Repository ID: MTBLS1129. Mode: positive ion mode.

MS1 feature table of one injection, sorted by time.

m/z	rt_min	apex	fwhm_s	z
542.135	4.00	2.6e4	3	1
542.542	4.00	2.4e4	2	-
875.207	4.00	2.0e4	3	3
891.539	4.00	1.7e4	3	3
667.916	4.00	1.6e4	3	-
673.914	4.00	1.6e4	2	2
674.662	4.00	1.4e4	3	-
541.751	4.00	1.3e4	2	-
538.141	4.00	1.1e4	2	-
537.740	4.00	1.1e4	2	-
543.533	4.00	1.0e4	3	-
667.664	4.00	9.9e3	3	2
532.940	4.00	8.0e3	2	-
539.135	4.00	6.6e3	2	-
893.859	4.00	4.4e3	1	-
659.404	4.00	4.0e3	2	-
684.420	4.01	5.0e4	3	1
551.142	4.01	4.4e4	3	1
550.353	4.01	4.1e4	2	-
549.952	4.01	4.0e4	2	-
550.943	4.01	3.8e4	2	-
904.559	4.01	3.7e4	3	3
684.172	4.01	3.7e4	2	2
551.343	4.01	3.3e4	2	1
546.746	4.01	2.1e4	2	-
906.213	4.01	2.1e4	2	3
550.554	4.01	1.9e4	3	-
678.924	4.01	1.8e4	3	-
684.922	4.01	1.7e4	2	1
551.545	4.01	1.6e4	2	1
537.940	4.01	1.5e4	3	-
551.937	4.01	1.4e4	3	-
546.947	4.01	1.4e4	2	-
546.544	4.01	1.4e4	2	-
678.672	4.01	1.1e4	3	2
547.534	4.01	9.8e3	2	-
538.929	4.01	8.8e3	2	-
547.939	4.01	7.5e3	2	-
547.148	4.01	6.9e3	2	-
757.456	4.01	6.0e3	5	-
